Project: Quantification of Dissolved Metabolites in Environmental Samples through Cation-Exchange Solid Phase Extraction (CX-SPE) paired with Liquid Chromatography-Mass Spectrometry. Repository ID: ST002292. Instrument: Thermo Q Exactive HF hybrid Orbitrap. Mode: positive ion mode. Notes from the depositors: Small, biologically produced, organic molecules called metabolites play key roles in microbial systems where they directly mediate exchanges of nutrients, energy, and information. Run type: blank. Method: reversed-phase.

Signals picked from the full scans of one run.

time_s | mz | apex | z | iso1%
498 | 255.102 | 1.2e6 | 1 | 16
498 | 237.091 | 1.1e6 | 1 | 15
504 | 200.572 | 1.3e6 | 2 | 18
504 | 284.168 | 1.0e6 | 1 | 16
504 | 239.110 | 4.6e6 | 1 | 13
504 | 256.137 | 7.8e5 | 1 | 13
506 | 267.102 | 6.0e5 | 1 | 19
507 | 228.196 | 2.1e6 | - | -
507 | 251.107 | 1.5e6 | 1 | 18
508 | 269.117 | 9.2e5 | 1 | 20
508 | 223.112 | 6.2e5 | 1 | 14
513 | 276.015 | 2.1e6 | 1 | 13
513 | 237.091 | 8.7e5 | 1 | 16
513 | 255.102 | 7.1e5 | 1 | 15
520 | 233.154 | 8.5e6 | 1 | 16
522 | 111.039 | 3.1e6 | - | -
523 | 237.091 | 3.4e7 | 1 | 17
523 | 255.102 | 2.6e7 | 1 | 18
523 | 208.568 | 5.7e6 | 2 | 22
523 | 277.084 | 1.9e6 | 1 | 14
523 | 300.160 | 1.7e6 | 1 | 18
523 | 188.055 | 9.8e5 | 2 | 23
523 | 375.102 | 8.1e5 | 1 | 24
523 | 380.081 | 6.5e5 | 1 | 23
525 | 286.180 | 6.6e5 | 1 | 21
525 | 333.264 | 5.8e5 | 1 | 21
526 | 373.086 | 9.2e5 | 1 | 21
526 | 247.133 | 8.2e5 | 1 | 18
526 | 235.075 | 1.3e7 | 1 | 17
526 | 253.086 | 7.9e6 | 1 | 16
526 | 207.560 | 2.3e6 | 2 | 22
526 | 195.102 | 9.6e5 | 1 | 14
527 | 269.154 | 8.8e6 | 1 | 19
527 | 314.212 | 2.9e6 | 1 | 23
529 | 274.274 | 9.0e5 | 1 | 19
540 | 265.122 | 6.1e6 | 1 | 19
540 | 328.191 | 1.1e6 | 1 | 20
540 | 305.115 | 8.9e5 | 1 | 18
540 | 237.127 | 9.9e6 | 1 | 17
540 | 283.133 | 4.6e6 | 1 | 20
540 | 228.105 | 2.6e6 | 1 | 10
540 | 202.070 | 2.1e6 | 2 | 25
543 | 274.274 | 9.2e6 | 1 | 17
545 | 230.248 | 8.4e5 | 1 | 15
547 | 382.057 | 1.7e6 | 1 | 19
547 | 281.117 | 6.4e5 | 1 | 19
555 | 290.269 | 1.0e6 | 1 | 16
560 | 168.016 | 5.9e5 | - | -
565 | 265.123 | 1.5e6 | 1 | 18
566 | 283.133 | 2.0e6 | 1 | 20
566 | 241.173 | 8.7e5 | 1 | 13
575 | 460.270 | 3.1e6 | 1 | 27
575 | 432.239 | 2.4e6 | 1 | 25
575 | 415.212 | 2.3e6 | 1 | 25
576 | 283.133 | 1.7e6 | 1 | 20
576 | 265.123 | 9.0e5 | 1 | 18
580 | 102.034 | 2.8e7 | - | -
583 | 283.133 | 7.4e5 | 1 | 20
584 | 149.060 | 5.5e5 | 1 | 11
586 | 352.306 | 7.9e5 | 1 | 20
587 | 317.211 | 1.4e6 | 1 | 21
588 | 396.332 | 9.6e5 | 1 | 19
593 | 281.117 | 6.6e5 | 1 | 21
593 | 263.107 | 6.3e5 | 1 | 21
598 | 317.211 | 9.2e5 | 1 | 21
601 | 238.615 | 7.7e5 | 2 | 29
601 | 315.196 | 3.8e6 | 1 | 21
604 | 102.536 | 2.5e6 | - | -
607 | 164.067 | 8.4e5 | - | -
609 | 302.306 | 1.2e6 | 1 | 18
610 | 139.018 | 1.1e7 | - | -
618 | 297.058 | 2.0e6 | 1 | 10
618 | 116.053 | 1.3e6 | 1 | 4
629 | 235.169 | 6.3e5 | 1 | 16
634 | 424.364 | 6.1e5 | 1 | 22
634 | 277.216 | 5.9e5 | 1 | 19
634 | 432.260 | 9.3e5 | 1 | 23
634 | 208.040 | 3.4e6 | - | -
635 | 405.054 | 1.0e6 | - | -
640 | 167.013 | 1.1e7 | - | -
640 | 163.075 | 8.1e5 | 1 | 10
640 | 365.136 | 5.9e5 | 1 | 21
646 | 302.154 | 1.7e6 | 1 | 21
647 | 405.054 | 7.9e5 | 1 | 25
649 | 295.227 | 6.7e5 | 1 | 21
657 | 313.144 | 3.4e6 | 1 | 20
657 | 149.023 | 2.1e6 | 1 | 8
657 | 358.202 | 1.6e6 | 1 | 22
657 | 335.126 | 8.4e5 | 1 | 19
657 | 91.055 | 7.2e5 | 1 | 8
657 | 438.379 | 5.9e5 | 1 | 25
658 | 394.353 | 6.2e5 | 1 | 20
662 | 252.139 | 1.3e6 | 2 | 21
670 | 110.020 | 5.0e6 | - | -
671 | 306.291 | 8.7e5 | 1 | 21
674 | 180.045 | 2.3e6 | - | -
680 | 390.285 | 6.5e5 | 1 | 13
681 | 104.031 | 7.6e5 | - | -
681 | 306.291 | 1.5e6 | 1 | 21
696 | 123.049 | 1.8e6 | - | -
697 | 198.011 | 7.1e5 | - | -
697 | 122.547 | 1.7e7 | - | -
714 | 420.332 | 1.5e6 | 1 | 26
714 | 425.288 | 9.8e5 | 1 | 26
736 | 406.217 | 1.9e6 | 1 | 31
736 | 382.311 | 2.3e6 | 1 | 29
736 | 94.046 | 9.4e5 | - | -
739 | 284.295 | 1.9e6 | 1 | 17
748 | 111.021 | 5.4e5 | - | -
752 | 310.311 | 2.7e6 | 1 | 21
763 | 228.196 | 8.5e5 | 1 | 14
763 | 338.342 | 8.1e5 | 1 | 23
767 | 111.021 | 6.1e5 | - | -
775 | 312.326 | 1.0e6 | 1 | 21
777 | 338.342 | 2.2e6 | 1 | 22
785 | 250.188 | 1.3e6 | 2 | 27
785 | 229.675 | 5.9e5 | 2 | 28
785 | 338.342 | 4.5e7 | 1 | 24
785 | 675.677 | 9.0e5 | 1 | 46
785 | 111.021 | 6.7e5 | - | -
786 | 391.284 | 7.3e5 | 1 | 23
787 | 92.037 | 6.8e5 | - | -
791 | 364.358 | 1.3e6 | 1 | 25
791 | 111.021 | 5.9e5 | - | -
802 | 111.021 | 6.1e5 | - | -
808 | 366.373 | 9.2e5 | 1 | 23
810 | 111.021 | 6.6e5 | - | -
815 | 366.373 | 8.1e5 | 1 | 25
824 | 111.021 | 6.5e5 | - | -
832 | 111.021 | 6.7e5 | - | -
833 | 531.408 | 8.9e5 | 1 | 34
839 | 111.021 | 6.7e5 | - | -
861 | 382.441 | 2.3e6 | 1 | 28
865 | 537.536 | 1.6e6 | 1 | 35
877 | 532.440 | 6.6e6 | 1 | 32
877 | 537.395 | 3.3e6 | 1 | 31
877 | 515.413 | 3.3e6 | 1 | 29
877 | 560.471 | 1.4e6 | 1 | 34
877 | 614.518 | 5.3e5 | 1 | 38
883 | 512.504 | 1.0e6 | 1 | 34
886 | 565.567 | 1.2e6 | 1 | 37
892 | 663.454 | 2.9e6 | 1 | 46
892 | 680.481 | 2.6e6 | 1 | 45
892 | 708.512 | 1.2e6 | 1 | 49
892 | 762.559 | 5.7e5 | 1 | 58
919 | 540.536 | 8.8e5 | 1 | 35
946 | 100.113 | 4.6e6 | - | -
1077 | 225.196 | 2.6e6 | 1 | 14
1078 | 111.092 | 2.5e7 | - | -
1078 | 128.118 | 2.1e6 | - | -
1078 | 138.103 | 2.1e6 | - | -
1078 | 165.113 | 2.1e6 | 1 | 7
1078 | 150.103 | 1.8e6 | - | -
1078 | 192.124 | 1.8e6 | 1 | 9
1078 | 190.109 | 1.0e6 | - | -
1078 | 194.140 | 7.3e5 | - | -
1079 | 180.090 | 5.7e5 | - | -
